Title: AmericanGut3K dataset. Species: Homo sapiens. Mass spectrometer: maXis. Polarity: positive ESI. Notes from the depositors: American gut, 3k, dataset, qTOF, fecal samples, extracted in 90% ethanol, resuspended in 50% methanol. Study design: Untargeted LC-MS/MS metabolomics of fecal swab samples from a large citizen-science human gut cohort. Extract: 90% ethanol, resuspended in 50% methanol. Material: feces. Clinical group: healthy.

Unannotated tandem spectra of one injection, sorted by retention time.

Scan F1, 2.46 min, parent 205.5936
strong (>30%): 183.079 161.065
medium (5-30%): 163.029 148.057 139.050 181.039 126.045 189.044 184.082 162.070
weak (<5%): 89.061 161.036 145.017

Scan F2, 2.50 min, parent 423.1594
strong (>30%): 421.169 423.159
medium (5-30%): 363.162 136.077
weak (<5%): 207.053 321.129

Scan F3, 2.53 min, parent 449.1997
strong (>30%): 449.199
medium (5-30%): 87.042 395.221 86.096 175.099 395.122 173.089 447.220 393.179 189.102 410.157 189.055 275.055 329.161
weak (<5%): 210.064 116.073 140.044 146.976

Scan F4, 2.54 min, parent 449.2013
strong (>30%): 449.199
medium (5-30%): 173.107 268.124 247.119 207.118 159.077 376.169
weak (<5%): 242.080 111.105 215.059 431.162 376.105 153.093 440.674 221.016 447.155 104.965 160.072

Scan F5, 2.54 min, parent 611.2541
strong (>30%): 611.255
medium (5-30%): 537.215 408.120 287.143 608.297 443.068 316.134 179.038 245.083 159.075 163.073 229.153 385.122 395.147 403.162 594.181 208.105 247.067

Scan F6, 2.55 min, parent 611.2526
strong (>30%): 611.252
medium (5-30%): 133.086 193.107 321.146 552.127 596.185 593.238
weak (<5%): 609.297 221.111 423.109 604.529 381.056 539.000 597.324 153.079 354.222 405.212 406.665

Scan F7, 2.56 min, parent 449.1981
strong (>30%): 449.200
medium (5-30%): 261.125 161.133 177.106 447.235 232.165 275.943 390.166 391.072 102.059 147.062 387.283 86.096 326.170 89.061 260.107 305.158 366.175

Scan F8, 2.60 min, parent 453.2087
strong (>30%): 451.215 453.211
medium (5-30%): 393.210

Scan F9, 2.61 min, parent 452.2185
strong (>30%): 452.219 393.210
medium (5-30%): 394.213
weak (<5%): 395.216

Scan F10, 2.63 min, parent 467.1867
strong (>30%): 465.193 467.189
medium (5-30%): 407.192
weak (<5%): 281.129 349.182 408.195

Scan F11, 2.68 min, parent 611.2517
strong (>30%): 611.253
medium (5-30%): 609.290 133.082 417.176 155.067 124.090 315.145 447.907 148.076 214.175 188.114 211.037 276.156 314.176 593.252 321.143 460.000 487.226

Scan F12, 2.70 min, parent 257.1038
strong (>30%): 257.104 147.037 205.017 204.070 249.044
medium (5-30%): 138.032 179.001 182.060 160.046 161.048 235.088 223.035 89.061 205.079 160.995 132.961 125.022 222.020

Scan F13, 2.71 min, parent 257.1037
strong (>30%): 147.037 257.104 160.047 205.017 249.045 138.032 161.067
medium (5-30%): 235.092 179.000 203.080 227.102 126.049 205.092 204.074 146.023 207.057 227.085 166.076

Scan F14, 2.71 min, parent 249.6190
strong (>30%): 227.105 207.055 205.093 163.029 161.064
medium (5-30%): 183.075 233.071 145.019 181.037 189.043 139.054 174.072 89.059 126.051 196.087
weak (<5%): 193.068 205.034 224.926

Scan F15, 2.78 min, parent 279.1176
strong (>30%): 279.117 147.039 205.016 120.081 204.071 160.048 257.109
medium (5-30%): 182.062 179.001 89.060 249.044 134.974 86.095 181.064 197.002 148.040 183.062 160.990

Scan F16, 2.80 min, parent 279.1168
strong (>30%): 147.039 279.116 249.042 160.046
medium (5-30%): 179.002 182.058 205.016 204.072 138.032 120.084 257.106 223.023 89.060 263.053 181.059 207.014 233.968 226.092

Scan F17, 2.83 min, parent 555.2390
strong (>30%): 555.241 553.247
medium (5-30%): 495.242 137.059
weak (<5%): 191.095 437.231 553.135 553.188 181.052 255.083 497.231 362.678 200.992 244.235 303.100 288.069 291.084 478.987

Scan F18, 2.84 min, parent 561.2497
strong (>30%): 561.249
medium (5-30%): 191.093 558.247 89.059
weak (<5%): 342.126 558.306 287.145 504.288 347.158 257.088 396.034 188.017 103.031 147.075 213.159 156.072 196.132 230.090

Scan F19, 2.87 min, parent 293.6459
strong (>30%): 271.132 251.081 207.055 249.119 277.098 233.068
medium (5-30%): 163.027 196.085 189.045 183.080 161.067 218.099 145.017 174.073 205.091 240.111 227.109 262.129

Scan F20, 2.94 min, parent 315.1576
strong (>30%): 315.157
medium (5-30%): 293.144 251.081 277.096 233.070 207.053
weak (<5%): 218.099 196.085 163.029 144.077 240.109 133.088 174.076 189.042 271.128 145.015 161.064 89.059

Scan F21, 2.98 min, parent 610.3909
strong (>30%): 608.386 591.359 133.086
medium (5-30%): 89.059 592.362 177.113 610.393
weak (<5%): 593.365

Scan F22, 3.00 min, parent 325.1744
strong (>30%): 182.082 164.071
medium (5-30%): 136.076 126.093 165.074 183.082 89.058
weak (<5%): 146.098 177.114 323.146

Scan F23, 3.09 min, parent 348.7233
strong (>30%): 89.059 133.085 177.112
medium (5-30%): 155.099 166.090 144.077 221.137 199.126 80.054 340.208 188.104 124.082 102.068 175.097 265.162 164.106 87.042 243.150

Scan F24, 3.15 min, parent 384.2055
strong (>30%): 384.206
medium (5-30%): 89.059 133.087
weak (<5%): 166.090 188.103 381.699 382.196 177.113 373.721 144.077 373.216 210.118 254.145 232.131 276.157 374.221 134.089 261.130

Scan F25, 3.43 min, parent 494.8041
strong (>30%): 133.085 89.059 177.113
medium (5-30%): 199.126 155.101 221.139 80.055 124.079 87.043 265.173 146.093 102.069 164.106 175.097
weak (<5%): 243.151 131.072 134.091 178.116

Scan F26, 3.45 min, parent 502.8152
strong (>30%): 133.087 89.059 177.112 221.138 199.129
medium (5-30%): 166.092 188.102 102.067 80.054 265.165 146.093 87.043 210.114 124.083 501.262 276.154 103.037 243.150

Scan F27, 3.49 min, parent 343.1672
strong (>30%): 343.167
medium (5-30%): 163.073 217.047 104.033 111.041
weak (<5%): 277.180 303.206 341.188 178.086 185.082 193.118 270.086 97.100 309.052 136.052 241.150 155.058 174.079

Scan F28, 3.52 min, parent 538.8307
strong (>30%): 133.087 89.059 177.112
medium (5-30%): 221.138 243.156 199.125 80.054 124.082 131.073 155.101 117.088 87.043 133.061 537.294 265.166 168.108 237.132
weak (<5%): 155.066

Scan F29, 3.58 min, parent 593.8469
strong (>30%): 133.085 89.061 177.112 188.103
medium (5-30%): 221.138 232.131 210.116 591.314 87.042 102.070 175.097 254.145 80.055 479.241 591.359 593.844 298.170 144.077

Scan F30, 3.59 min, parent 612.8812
strong (>30%): 468.249 611.342 593.336 133.086 344.173 89.059
medium (5-30%): 469.253 177.114 343.166 594.340 254.146 221.143 345.175 199.126 188.103 612.882 301.155 329.145

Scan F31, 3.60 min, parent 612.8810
strong (>30%): 611.343 468.250 593.334 133.085 344.172 469.252 594.336 343.165 177.111
medium (5-30%): 89.059 285.160 345.178 301.154 221.140 470.258 329.149 188.103 243.153

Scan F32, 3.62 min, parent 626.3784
strong (>30%): 623.033 133.086 624.032
medium (5-30%): 89.061 177.112 623.869 624.367 221.140 541.008 124.081 615.360 624.870 199.129 245.939 243.153 615.862 622.032
weak (<5%): 87.042

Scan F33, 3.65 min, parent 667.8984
strong (>30%): 133.086 667.902 89.060 659.384 665.925 665.421
medium (5-30%): 656.911 177.110 659.884 221.140 317.701 657.413 660.381 80.054 87.041 648.407 665.340 134.094

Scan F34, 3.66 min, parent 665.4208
strong (>30%): 133.085 89.059 665.413 177.115 659.389 656.908 657.410 144.077
medium (5-30%): 657.907 659.893 166.091 591.376 87.045 361.730 662.380 155.073 252.161 159.066

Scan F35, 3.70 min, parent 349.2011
strong (>30%): 303.197 285.186 257.190 349.203
medium (5-30%): 211.152 304.200 286.192 331.193 332.195 239.178 149.099 240.182 247.136 229.194 131.086 155.089 271.152 173.098

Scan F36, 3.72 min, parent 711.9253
strong (>30%): 711.922 133.087 709.948 89.058 709.443
medium (5-30%): 87.043 144.074 700.931 177.113 134.088 703.445 254.144 199.125 221.141 210.103 523.272 530.578 223.142

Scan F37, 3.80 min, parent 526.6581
strong (>30%): 89.059 133.087 177.112 221.137
medium (5-30%): 155.097 188.103 199.126 102.068 124.082 215.129 146.095 210.116 180.102 144.077 232.130 393.208 166.088 261.125

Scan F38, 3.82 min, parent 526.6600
strong (>30%): 89.059 133.086 177.116 221.138
medium (5-30%): 90.066 102.069 199.125 131.068 80.054 155.098 469.298 124.080 210.117 210.181 180.098 244.168 437.232 215.148

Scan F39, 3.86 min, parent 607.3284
strong (>30%): 607.326
medium (5-30%): 180.102 317.148 303.167 303.133 133.087 315.138
weak (<5%): 89.058 305.200 287.145 181.109 257.170 605.195 221.137 305.176 201.139 115.076 168.109

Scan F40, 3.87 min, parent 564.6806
strong (>30%): 133.087 89.059 102.069 177.114 221.138 124.080 80.054 155.100 562.314
medium (5-30%): 243.152 111.072 199.132 87.046 115.993 118.099 230.152 300.857 458.259

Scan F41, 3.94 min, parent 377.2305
strong (>30%): 377.231
medium (5-30%): 151.069 317.055 129.069 199.099 309.065 91.002 217.087 255.134 131.000 162.056 195.087 221.159 303.116 320.194 343.382 86.095 200.053

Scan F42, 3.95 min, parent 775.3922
strong (>30%): 411.229 286.144 303.172 595.342 296.129 155.073 412.233
medium (5-30%): 775.401 345.177 340.122 483.206 173.083 180.102 471.263 181.053 470.252 304.177 182.084

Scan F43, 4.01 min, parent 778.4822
strong (>30%): 215.128 778.474 155.069 303.173
medium (5-30%): 296.128 205.107 345.181 775.380 89.058 197.125 481.288 421.214 79.053 149.093 133.100 304.179 191.094 257.141

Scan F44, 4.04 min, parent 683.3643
strong (>30%): 266.103 391.186 303.170 319.201
medium (5-30%): 204.102 293.184 194.120 392.189 177.114 329.184 192.101 683.367 304.176 222.109 267.107 195.121 345.181 176.105

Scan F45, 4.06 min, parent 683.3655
strong (>30%): 266.102 303.172 391.188
medium (5-30%): 220.099 267.107 204.100 683.363 392.191 329.188 304.174 194.116 319.202 126.093 595.348 681.363 160.074 178.090 168.106

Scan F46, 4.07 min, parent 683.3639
strong (>30%): 266.100 391.187 303.170
medium (5-30%): 220.100 681.402 194.119 683.369 293.190 319.203 267.107 204.103 392.181 595.343 126.091 176.107 178.088 203.126 622.025

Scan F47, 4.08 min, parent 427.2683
strong (>30%): 427.266
medium (5-30%): 117.090 233.175 403.364 425.250 243.087 141.068 167.089 271.202 316.225 425.181 156.101 337.255 305.134 354.177 294.154 326.230 359.710

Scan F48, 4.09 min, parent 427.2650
strong (>30%): 427.268
medium (5-30%): 425.184 365.159 425.274 117.090 175.141
weak (<5%): 105.070 367.169 83.037 312.134 425.081 390.198 301.138 215.150 394.245 154.942 253.155 306.138

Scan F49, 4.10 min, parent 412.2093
strong (>30%): 339.196 357.205 375.215 412.213 133.066 358.210 351.154
medium (5-30%): 271.202 263.128 321.186 133.103 247.136 185.098 173.021 145.064 272.199 285.154 155.012

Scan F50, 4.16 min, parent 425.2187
strong (>30%): 343.191 325.181 371.188
medium (5-30%): 344.196 389.194 147.082 372.191 277.146 161.060 133.066 297.187 199.112 145.064 354.177 345.200 171.080 159.087 327.190

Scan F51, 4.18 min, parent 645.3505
strong (>30%): 180.102 643.319 305.188 645.345
medium (5-30%): 181.108 500.221 316.123 155.076 335.156 126.092 129.071 168.106 206.218 342.218 164.067 298.129 280.128 347.124

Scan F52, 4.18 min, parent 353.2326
strong (>30%): 353.230
medium (5-30%): 179.072 198.848 351.095 137.088 259.111 211.139 337.224 326.182 295.186 156.069 180.086 108.053 180.103 205.124 229.129 252.172 107.081

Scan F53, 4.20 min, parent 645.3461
strong (>30%): 180.102 645.348
medium (5-30%): 643.322 500.222 305.186 342.218 181.104 375.139 435.207 627.345 133.084 275.170 384.222 335.141 258.024 230.149 139.095 231.017

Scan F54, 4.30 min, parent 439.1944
strong (>30%): 439.190
medium (5-30%): 301.233 423.270 319.153 259.140 165.062 437.225 437.176 422.290 303.008 116.061 270.146 130.078 221.047 284.096 319.237 428.251 133.063

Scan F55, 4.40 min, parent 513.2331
strong (>30%): 513.230
medium (5-30%): 457.340 450.137 91.053 221.152 453.215 417.261 203.109 190.132 448.964 179.073 314.125 473.094 271.138 334.182 372.285 511.247 131.089

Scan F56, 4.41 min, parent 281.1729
strong (>30%): 281.171
medium (5-30%): 138.084 191.808 155.105 258.037 91.047 179.141 121.099 179.102 261.223 255.119
weak (<5%): 205.105

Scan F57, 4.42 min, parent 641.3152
strong (>30%): 641.317 516.235 429.170
medium (5-30%): 518.250 102.067 301.155 269.137 89.061 639.341 227.131 177.114 517.258 173.099 207.086 146.100 333.156 557.247 271.134

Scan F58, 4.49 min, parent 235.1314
strong (>30%): 235.131
medium (5-30%): 213.103 161.922 147.118 79.056 131.000
weak (<5%): 145.990 194.825 161.113

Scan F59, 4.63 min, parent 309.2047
strong (>30%): 309.206
medium (5-30%): 163.007 133.103 268.103 303.061 121.103 166.973 293.990
weak (<5%): 211.129 288.031 177.159 289.163 127.086 173.134 272.044 149.063 203.037 307.218

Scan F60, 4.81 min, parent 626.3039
strong (>30%): 623.033 624.032
medium (5-30%): 595.350 345.183 541.010 596.357 622.026 470.266
weak (<5%): 331.952 245.939 478.991 532.174 246.919 265.944 471.274 475.996 346.194 540.010

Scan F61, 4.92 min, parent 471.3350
strong (>30%): 171.138
medium (5-30%): 453.306 172.141 471.332
weak (<5%): 133.085 454.309

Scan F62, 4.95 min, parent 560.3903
strong (>30%): 171.139 558.385
medium (5-30%): 541.358 172.142
weak (<5%): 89.059 542.361 133.087

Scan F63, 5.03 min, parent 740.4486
strong (>30%): 740.447
weak (<5%): 171.140 595.336 172.140 155.070 596.321 737.731 261.136 676.320 736.439 737.497

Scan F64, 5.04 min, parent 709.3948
strong (>30%): 709.402 413.265
medium (5-30%): 414.268 171.145 706.428 707.450
weak (<5%): 578.322 355.266 373.281 431.284 133.084 187.107 303.154 391.286 707.356 185.140 215.088 145.051

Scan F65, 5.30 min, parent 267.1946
strong (>30%): 267.195
medium (5-30%): 243.065 116.995 98.984 243.121 96.043 177.037 244.076
weak (<5%): 147.118 121.103 170.104 227.181 191.175 231.209 227.102 225.062

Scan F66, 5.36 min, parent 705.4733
strong (>30%): 357.279
medium (5-30%): 373.270 358.284 355.259 161.136 356.274 375.284 321.256 155.076 703.431 247.168
weak (<5%): 121.101 221.157 316.284 201.160 189.166 215.179 374.266

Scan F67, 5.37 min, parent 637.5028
strong (>30%): 227.202 579.277 357.278 313.182 313.274 317.207 399.222 635.360 155.008 199.152 129.072 257.188 459.240 359.283 145.105 345.210 355.263 519.263

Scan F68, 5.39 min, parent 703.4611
strong (>30%): 373.275 355.264
medium (5-30%): 337.252 357.274 225.166 371.159 356.273 345.206 701.409 145.098 285.180 173.136 413.263 374.276 231.176 353.174 319.259 159.119

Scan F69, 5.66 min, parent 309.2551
strong (>30%): 309.251
medium (5-30%): 99.057 89.059 96.086 86.104 85.063 231.084 108.085 117.072 203.031 147.117 151.098 233.156 281.267 291.212 293.206 143.979 242.206

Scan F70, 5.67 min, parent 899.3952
strong (>30%): 899.394 897.415
medium (5-30%): 89.060 839.399 779.345 840.374 277.193 337.217 203.099 155.065 221.139 820.611 133.103 780.379 839.351 205.105 896.428 841.372

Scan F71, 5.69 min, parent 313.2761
strong (>30%): 95.087 293.220 115.883 259.207 277.223 279.229 184.153 146.077 135.079 89.054 240.243 225.116 311.259 225.227 83.085 133.096 239.234 90.055

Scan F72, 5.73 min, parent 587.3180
strong (>30%): 313.274 158.081 532.304
medium (5-30%): 533.309 140.072 176.092 220.036 227.181 122.059 550.311 514.287 314.276 294.071 315.275 155.072 119.088 135.115 228.179

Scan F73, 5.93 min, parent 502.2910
strong (>30%): 502.287 459.249 460.250
medium (5-30%): 339.291 441.239 485.307 195.000 337.160 136.934 175.147 493.285 451.202 442.238 355.953 321.239 102.068 397.270
weak (<5%): 89.061

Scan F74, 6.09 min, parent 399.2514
strong (>30%): 399.253 299.163 199.073 101.097
medium (5-30%): 300.157 83.088 143.011 397.264 397.212 297.126 125.001 220.148 382.295 249.201 109.102 277.216 366.800 246.923
